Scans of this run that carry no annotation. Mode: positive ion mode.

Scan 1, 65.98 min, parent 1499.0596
599.652 16
600.660 11
601.603 34
602.707 13
625.673 10
873.626 31
874.650 27
879.626 47
880.612 51
897.673 100
898.671 97
899.573 28
900.645 14
1219.105 9

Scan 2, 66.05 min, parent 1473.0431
573.795 2
599.767 42
600.660 48
621.694 1
735.288 1
834.889 1
845.552 1
846.562 1
855.751 8
856.814 3
873.622 100
874.701 100
875.573 1
1113.058 1

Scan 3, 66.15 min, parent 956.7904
577.652 41
603.646 31
607.731 10
617.615 14
621.598 8
627.732 10
637.605 21
639.547 17
665.743 15
903.927 43
905.959 51
921.896 97
938.026 14
938.941 100

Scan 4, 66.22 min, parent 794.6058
183.988 100
185.116 3
186.081 1
493.450 1
508.527 3
526.471 8
611.645 2
651.708 2
652.664 7
653.691 80
670.828 1
734.725 4
735.667 34
776.822 2

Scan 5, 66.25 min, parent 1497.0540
599.631 23
762.805 36
799.599 14
864.190 14
878.587 64
879.479 37
880.743 18
895.655 50
896.664 83
897.622 82
898.714 100
1197.302 16
1216.967 29
1479.396 26

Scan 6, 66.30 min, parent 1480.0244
601.744 18
602.815 52
603.743 31
604.626 33
605.746 19
858.815 11
860.689 8
875.797 51
876.830 60
877.763 93
878.692 100
879.696 49
880.601 8
897.730 13

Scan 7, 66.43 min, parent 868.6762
183.996 100
522.491 2
604.554 3
606.624 2
612.633 2
683.709 8
685.597 3
727.884 4
808.866 3
809.822 3
810.836 3
837.972 2
849.959 2
851.062 7

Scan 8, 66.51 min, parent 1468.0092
590.772 20
599.682 16
627.264 13
652.673 24
734.833 47
849.640 30
853.619 15
867.719 31
877.858 13
888.945 13
891.834 100
948.795 21
1283.001 15
1424.548 39

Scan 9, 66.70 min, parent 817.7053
184.055 100
185.026 29
186.042 9
758.670 1
798.936 2
799.906 24

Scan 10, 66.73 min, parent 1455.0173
577.648 30
578.606 37
579.771 43
601.728 54
603.778 96
852.731 62
853.595 64
854.604 44
875.544 35
877.628 100
878.690 69
879.724 32
897.781 33
1438.245 42

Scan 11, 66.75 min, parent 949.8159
579.854 9
580.814 10
617.672 11
633.939 9
665.665 8
666.897 5
693.782 6
862.006 8
874.026 6
890.008 16
917.872 10
931.056 10
931.998 100
933.047 12

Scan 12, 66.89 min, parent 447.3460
83.096 2
85.081 27
99.052 21
141.068 91
148.973 8
288.132 6
289.163 100
307.242 35
387.289 1
429.444 6
430.673 1
431.274 2

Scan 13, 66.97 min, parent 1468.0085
599.689 59
735.719 23
852.695 18
866.847 27
868.633 42
871.612 68
873.843 100
893.679 38
896.713 19
897.862 49
961.953 18
1296.480 24
1347.526 60
1452.241 34

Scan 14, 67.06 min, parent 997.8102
579.770 10
589.693 8
715.694 8
745.662 10
880.096 13
899.430 8
920.100 9
935.198 10
937.979 35
940.061 9
951.951 18
954.276 10
980.012 100
981.052 12

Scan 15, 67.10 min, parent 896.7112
217.128 10
259.250 11
409.440 10
525.447 11
565.696 23
591.603 13
593.639 12
605.629 10
611.531 11
661.686 11
729.728 9
797.774 13
879.149 13
879.837 100

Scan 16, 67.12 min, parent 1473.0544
598.769 1
599.653 43
600.666 36
855.771 5
856.684 7
873.646 99
874.676 100

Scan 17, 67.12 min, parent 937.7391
104.107 22
263.997 10
305.984 7
456.319 10
580.310 18
639.384 100
676.538 12
800.529 24
818.539 35
849.656 28
859.602 19
860.554 16
877.613 25
937.746 33

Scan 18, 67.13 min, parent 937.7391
575.698 5
618.744 6
639.554 85
818.748 5
849.914 20
876.956 5
877.823 100
878.752 13
887.036 5
895.643 9
903.030 12
919.049 5
919.893 69
920.818 8

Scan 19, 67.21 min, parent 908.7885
467.440 15
577.633 12
579.632 100
589.589 93
617.613 46
623.581 12
624.563 12
649.634 10
848.674 14
855.869 43
857.859 60
873.892 49
890.094 10
890.894 34

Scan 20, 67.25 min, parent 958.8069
577.698 9
579.613 24
581.632 9
605.674 100
623.726 10
639.611 29
641.755 17
667.671 17
905.971 30
907.968 29
909.917 9
923.891 63
940.181 13
940.928 51

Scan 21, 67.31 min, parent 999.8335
592.747 5
605.776 23
606.706 28
730.866 5
816.941 9
868.971 6
937.139 6
939.868 25
940.475 9
941.903 11
954.449 6
982.037 100
982.996 5
985.061 8

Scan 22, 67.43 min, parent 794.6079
184.043 77
184.904 3
508.529 2
511.598 1
526.459 8
611.805 2
651.760 2
652.725 6
653.700 100
670.881 1
734.732 4
735.686 39
736.501 2
776.852 2

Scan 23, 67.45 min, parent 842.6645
184.036 100
184.946 6
504.546 4
571.661 1
657.838 8
781.957 2
782.819 9
783.768 8
784.750 2
812.952 2
824.100 4
824.934 13
825.874 7
833.191 5

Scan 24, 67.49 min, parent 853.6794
183.990 26
185.027 4
566.681 4
579.656 6
670.712 6
711.790 6
712.776 59
793.853 14
794.743 100
810.007 8
810.766 14
835.102 8
836.004 21
836.947 5

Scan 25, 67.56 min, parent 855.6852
104.107 5
125.000 4
184.073 100
185.077 16
186.078 7
226.863 4
331.099 4
480.364 3
635.042 4
651.275 3
691.666 3
716.620 3
729.090 3
837.832 3

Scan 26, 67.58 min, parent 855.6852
184.103 7
567.460 8
599.650 15
692.888 20
714.923 42
770.893 7
795.679 23
796.753 100
797.875 20
812.878 8
837.319 22
837.971 41
838.857 18
846.695 21

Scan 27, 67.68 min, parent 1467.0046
591.733 34
732.984 39
831.612 34
843.368 62
865.736 40
866.728 57
868.773 30
872.689 44
875.704 58
876.784 65
878.886 33
1389.316 52
1436.730 36
1449.441 100

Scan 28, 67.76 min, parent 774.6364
184.013 100
185.017 6
186.042 2
339.383 2
385.302 5
390.305 15
414.416 2
506.451 2
633.696 12
651.728 2
730.804 2
731.648 20
756.770 6
757.739 3

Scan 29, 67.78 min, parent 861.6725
196.996 38
355.262 39
575.721 26
576.610 56
579.647 23
601.647 50
602.641 100
604.864 27
605.646 23
802.752 68
811.760 24
829.839 84
843.842 85
844.823 38

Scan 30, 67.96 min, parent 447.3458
83.078 2
85.054 24
99.032 19
141.014 81
148.940 7
166.996 1
289.090 100
307.170 34
429.431 4
431.201 1

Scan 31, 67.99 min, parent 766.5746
184.014 83
493.535 3
494.662 2
526.471 10
550.718 2
551.722 3
578.709 3
579.664 3
625.675 100
641.813 3
706.863 4
707.685 22
723.716 4
749.852 3

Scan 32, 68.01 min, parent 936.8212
535.616 10
601.602 15
605.806 13
607.657 39
617.653 100
637.449 13
639.545 26
876.777 12
877.767 26
883.905 23
885.919 31
901.951 42
919.017 29
919.857 13

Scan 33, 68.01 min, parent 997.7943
91.040 5
184.073 100
185.076 7
205.131 5
229.032 5
264.263 5
402.917 7
403.689 5
407.358 6
522.363 5
545.354 5
669.588 5
678.066 7
997.790 97

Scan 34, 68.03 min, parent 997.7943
605.576 15
693.703 9
695.582 9
713.770 19
797.369 9
869.905 9
935.174 13
938.028 25
939.038 11
952.106 13
954.395 9
979.211 12
980.145 100
981.025 17

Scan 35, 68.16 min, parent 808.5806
183.989 52
185.009 2
392.395 2
448.541 2
623.681 2
624.686 4
625.640 20
667.835 2
747.595 3
748.654 27
749.642 100
750.692 3
789.928 2
790.749 4

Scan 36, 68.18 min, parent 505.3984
191.026 38
264.136 40
283.301 57
382.908 37
445.282 30
446.366 46
447.384 40
459.524 34
460.316 44
469.525 55
473.524 34
486.446 49
488.488 100
497.059 77

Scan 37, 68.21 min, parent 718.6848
177.124 1
184.076 70
191.201 2
203.108 1
483.705 1
563.748 1
575.771 1
577.703 100
578.601 1
619.797 2
700.834 7
701.821 17

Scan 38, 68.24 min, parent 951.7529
606.800 13
607.886 18
639.579 12
653.737 16
667.772 58
861.896 12
887.090 11
891.805 45
901.108 12
916.079 16
919.031 12
933.183 24
934.062 100
935.093 25

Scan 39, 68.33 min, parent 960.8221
605.760 7
607.676 48
641.679 18
843.902 45
869.789 22
897.919 7
901.783 9
902.795 7
907.943 9
910.054 12
925.941 38
929.845 100
943.074 35
943.978 61

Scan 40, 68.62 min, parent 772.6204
184.010 100
489.497 7
504.394 11
515.525 15
516.545 5
517.523 6
543.547 7
544.547 4
571.617 7
599.707 12
600.636 5
631.705 15
712.756 5
729.669 12

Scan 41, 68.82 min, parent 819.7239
519.661 16
520.675 25
521.670 49
522.635 85
546.666 17
547.676 46
548.642 94
573.693 34
574.658 79
575.673 11
576.661 26
602.679 28
784.892 13
802.840 100

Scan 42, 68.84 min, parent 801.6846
184.022 100
185.013 3
517.664 2
519.670 1
521.554 2
545.529 8
547.685 3
561.570 1
573.631 20
601.652 7
660.757 1
741.632 1
783.190 2
783.849 23

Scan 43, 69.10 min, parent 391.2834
71.053 12
113.045 29
148.964 100
166.962 23
259.723 1
261.056 15
277.712 1
279.149 88
373.461 5

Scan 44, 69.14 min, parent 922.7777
574.700 4
599.640 33
600.641 80
601.634 56
602.666 19
603.673 14
622.621 6
623.648 13
624.619 26
625.632 22
626.727 5
887.952 9
904.919 46
905.909 100

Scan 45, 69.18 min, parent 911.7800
580.601 19
583.655 21
613.575 32
627.605 19
629.596 28
631.718 28
655.708 20
851.184 24
851.813 58
852.765 43
864.755 17
893.151 27
894.002 100
894.977 43

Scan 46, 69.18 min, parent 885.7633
272.102 100

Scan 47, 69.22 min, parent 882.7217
197.062 14
198.161 7
367.406 6
549.737 5
559.858 4
561.687 32
600.682 8
609.653 6
611.763 5
623.667 6
625.798 4
847.758 7
865.239 12
865.985 100

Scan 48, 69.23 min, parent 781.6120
197.098 100
237.105 9
510.608 12
529.656 10
535.619 10
571.664 14
585.751 23
597.693 10
671.707 9
685.707 8
699.714 12
721.755 9
749.785 27
763.841 16

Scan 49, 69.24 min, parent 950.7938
351.372 5
621.603 87
622.643 53
623.691 17
628.089 4
645.645 100
646.674 57
647.701 17
671.760 15
693.613 68
694.662 54
695.688 15
932.971 4
933.946 12

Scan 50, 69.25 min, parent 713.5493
197.017 100
237.081 8
461.500 9
503.553 13
517.604 17
529.580 14
577.634 6
589.553 6
603.585 7
617.606 10
631.590 15
643.590 6
681.642 28
695.630 20

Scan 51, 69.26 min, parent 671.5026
196.990 100
237.056 8
385.336 6
419.394 8
461.491 11
475.506 14
487.514 13
561.462 6
575.488 9
589.550 7
615.568 5
639.608 34
643.594 8
653.592 21

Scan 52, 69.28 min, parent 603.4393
197.053 100
237.093 9
283.239 5
351.259 7
393.430 8
407.394 14
479.395 5
493.526 6
507.443 6
521.558 6
547.456 6
571.497 35
575.516 5
585.646 28

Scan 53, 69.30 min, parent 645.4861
197.043 100
237.089 8
393.412 7
435.463 11
449.500 9
461.515 7
495.425 5
509.536 6
535.419 8
549.522 8
563.526 10
575.554 5
613.585 23
627.627 23

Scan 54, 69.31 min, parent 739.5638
197.017 100
237.135 8
487.549 10
529.667 10
543.605 20
555.617 14
615.561 8
643.575 9
657.575 12
669.654 6
683.734 7
707.676 40
711.727 10
721.643 23

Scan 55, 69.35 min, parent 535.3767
197.037 100
203.161 5
215.134 5
237.104 13
283.233 8
301.242 4
325.336 10
339.342 9
351.360 11
439.449 5
465.478 4
503.462 32
507.504 5
517.448 30

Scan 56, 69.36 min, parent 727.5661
197.057 100
237.155 12
517.596 14
531.525 14
543.711 10
549.610 8
577.573 9
603.592 7
617.618 9
631.688 8
645.644 11
695.686 38
696.736 9
709.724 29

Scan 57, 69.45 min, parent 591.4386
197.030 100
237.146 13
313.378 7
339.345 7
381.413 11
395.456 7
441.421 9
467.470 6
481.493 11
495.498 9
509.372 11
559.577 40
573.593 68
574.629 14

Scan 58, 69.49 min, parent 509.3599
197.065 100
211.202 7
231.258 6
237.220 7
285.203 5
299.345 13
313.340 7
325.373 10
413.422 5
427.363 10
449.520 6
451.217 7
477.518 21
491.456 38

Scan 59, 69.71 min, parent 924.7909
575.652 11
576.664 26
577.683 16
601.703 13
602.710 26
603.708 16
624.666 11
625.696 18
626.730 24
627.733 17
650.725 19
651.701 16
906.970 59
907.986 100

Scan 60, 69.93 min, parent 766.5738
184.059 100
339.350 1
406.418 2
493.600 2
521.647 1
526.469 11
624.796 3
625.693 89
706.704 2
707.711 8
723.707 2
748.934 2
749.784 2

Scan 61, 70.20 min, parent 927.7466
577.715 10
579.702 11
580.714 14
599.662 55
602.720 15
603.708 15
626.724 15
627.701 22
628.711 17
629.720 15
645.659 68
671.677 70
909.964 100
910.962 49

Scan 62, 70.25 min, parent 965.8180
561.605 18
563.658 29
577.676 65
587.755 23
601.733 36
602.692 13
603.667 17
604.698 29
656.672 18
667.752 16
905.830 57
946.825 18
947.999 100
948.993 65

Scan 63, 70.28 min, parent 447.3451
83.087 2
85.041 23
141.104 78
149.013 8
167.082 2
289.156 100
290.192 1
307.238 37
429.333 4
430.321 1
431.280 1

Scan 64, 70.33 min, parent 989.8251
413.269 19
439.200 16
644.825 15
685.588 56
692.754 13
705.601 15
707.557 42
709.562 11
733.658 71
735.549 12
807.029 11
929.939 24
971.992 21
972.956 100

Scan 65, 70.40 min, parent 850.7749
549.553 30
550.593 95
551.583 100
552.619 5
553.623 5
575.645 16
576.606 60
577.600 96
578.626 85
579.623 99
604.620 10
605.628 12
833.021 5
833.947 46

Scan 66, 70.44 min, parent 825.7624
523.613 8
524.590 27
525.590 44
526.584 27
549.644 12
550.628 46
551.632 95
552.618 100
553.620 59
554.629 48
578.634 16
579.633 35
580.641 33
808.862 20

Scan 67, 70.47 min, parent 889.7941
533.653 11
551.721 14
577.722 17
589.664 17
590.736 23
591.793 26
592.744 16
600.715 15
601.680 19
602.747 17
603.780 12
855.066 11
871.914 43
872.940 100

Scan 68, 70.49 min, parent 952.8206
576.642 8
602.686 15
603.662 14
604.661 15
605.701 9
651.666 12
652.673 35
653.683 26
654.692 18
655.681 8
678.698 10
679.705 7
934.927 76
935.924 100

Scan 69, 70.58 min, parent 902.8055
578.692 2
579.701 2
601.803 43
602.718 100
603.626 56
604.612 43
605.579 16
628.665 1
630.695 2
866.899 6
867.923 4
884.352 2
885.011 51
885.907 33

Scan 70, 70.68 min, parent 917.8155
575.716 56
577.746 47
601.760 82
618.786 11
619.766 14
633.659 14
649.812 11
661.834 19
663.808 12
786.860 46
857.861 100
882.019 11
900.042 56
901.061 49

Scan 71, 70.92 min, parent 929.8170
578.697 13
579.715 20
601.712 28
605.731 14
627.731 13
628.759 18
629.730 23
630.749 17
631.828 12
645.668 37
655.754 14
673.805 32
911.986 79
912.996 100

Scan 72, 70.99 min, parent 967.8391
565.785 14
575.670 14
579.700 15
589.732 13
592.770 10
605.795 17
606.772 17
645.701 13
646.844 10
665.835 10
679.801 13
907.943 14
949.999 100
951.018 55

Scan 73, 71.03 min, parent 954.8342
578.678 9
603.709 10
604.696 17
605.711 6
607.703 8
608.716 7
653.729 13
654.698 28
655.694 11
656.725 7
680.739 13
918.966 6
936.980 100
937.941 45

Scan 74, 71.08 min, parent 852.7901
550.202 1
551.335 5
552.184 46
552.858 56
553.641 32
554.660 2
578.002 55
578.739 100
579.469 63
580.471 5
834.962 6
835.915 6

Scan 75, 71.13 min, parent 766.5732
184.000 100
406.401 1
480.460 4
526.437 11
625.612 84
707.690 3
723.672 1
748.779 2
749.744 2

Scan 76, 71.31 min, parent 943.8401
592.608 12
593.724 17
641.734 7
642.799 12
643.685 14
644.750 6
655.700 9
656.745 7
660.686 6
669.817 9
686.647 7
908.051 7
925.914 100
926.972 57

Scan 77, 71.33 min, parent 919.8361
575.708 57
577.730 100
578.735 27
579.766 67
603.802 57
649.762 51
663.788 38
667.711 24
788.797 38
860.016 46
863.993 27
901.108 39
902.089 55
903.055 33

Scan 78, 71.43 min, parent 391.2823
71.092 13
113.104 27
148.956 100
166.963 21
195.099 2
261.174 13
279.155 97
294.319 1
331.289 1
355.277 1
373.310 6
374.392 2

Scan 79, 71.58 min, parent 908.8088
579.652 5
601.676 39
602.676 16
603.715 4
623.661 100
624.646 41
625.664 46
626.682 19
627.695 25
628.703 10
629.709 5
651.688 48
652.677 22
892.017 5

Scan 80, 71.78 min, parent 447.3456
85.060 24
99.089 19
141.052 84
148.981 8
167.021 1
287.333 2
289.119 100
307.211 37
431.253 1

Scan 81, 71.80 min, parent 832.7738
184.000 66
240.292 11
561.694 8
575.679 53
576.629 9
577.672 7
649.667 19
691.738 8
772.737 10
773.645 100
774.753 19
789.676 9
814.869 35
815.863 31

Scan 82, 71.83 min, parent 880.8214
551.668 2
552.632 5
553.661 4
577.685 26
578.686 84
579.671 100
580.669 74
581.649 64
605.682 18
606.699 62
607.673 63
862.975 3
863.927 15

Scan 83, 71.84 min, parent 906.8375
577.693 10
578.672 22
579.663 10
603.806 19
604.823 48
605.772 63
606.658 100
607.563 51
608.401 1
631.723 6
632.703 15
633.670 9
888.912 14
889.919 15

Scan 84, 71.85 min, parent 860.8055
92.928 6
130.867 5
147.125 5
184.073 100
267.259 7
446.542 6
504.336 8
561.482 13
563.504 14
575.500 10
587.496 10
597.946 6
695.661 7
771.981 7

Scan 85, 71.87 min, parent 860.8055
561.564 12
563.646 54
575.644 17
577.722 5
578.609 6
587.667 100
589.715 6
601.650 6
602.697 4
603.798 8
604.657 9
826.025 4
843.224 11
844.022 73

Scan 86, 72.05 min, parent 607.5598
135.080 13
137.076 17
151.100 13
247.261 24
248.272 21
265.308 96
266.294 89
267.294 100
268.305 33
321.344 17
322.350 18
341.375 16
342.390 23
532.692 22

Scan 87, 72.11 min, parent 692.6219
183.988 14
370.450 49
371.437 50
551.732 56
577.642 5
619.435 5
632.648 6
633.806 10
634.654 8
650.600 5
657.050 5
657.963 6
674.888 64
675.890 100

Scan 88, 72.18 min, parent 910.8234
268.287 6
565.674 15
597.702 3
603.703 4
604.682 2
625.654 100
626.658 22
627.678 22
628.670 4
629.675 12
630.698 6
653.691 20
654.681 2
893.962 11

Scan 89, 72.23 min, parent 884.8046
240.254 9
268.256 7
313.351 2
341.395 2
563.740 3
599.634 73
600.653 6
601.656 9
602.724 5
627.662 100
628.633 6
824.563 2
867.030 2
867.943 8

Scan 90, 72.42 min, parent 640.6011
283.327 24
313.030 9
341.380 33
369.451 100
452.483 9
502.589 9
569.435 14
581.562 7
582.639 9
604.662 12
605.678 7
619.842 8
622.628 34
623.663 56

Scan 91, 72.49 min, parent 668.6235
203.094 2
300.346 4
370.440 100
371.458 85
440.517 3
507.900 2
521.521 3
567.915 2
610.704 3
611.522 2
624.776 2
633.451 2
650.797 12
651.639 20

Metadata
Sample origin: Papio anubis
Instrument: LTQ Orbitrap Velos (Thermo Scientific)
Study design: Study of how moderate maternal nutrient restriction causing intrauterine growth restriction affects fetal baboon cardiac tissue. Lipidomics of fetal heart tissue was done, with fetuses from control-fed or 70% diet-restricted mothers.
Material: fetal cardiac tissue
Title: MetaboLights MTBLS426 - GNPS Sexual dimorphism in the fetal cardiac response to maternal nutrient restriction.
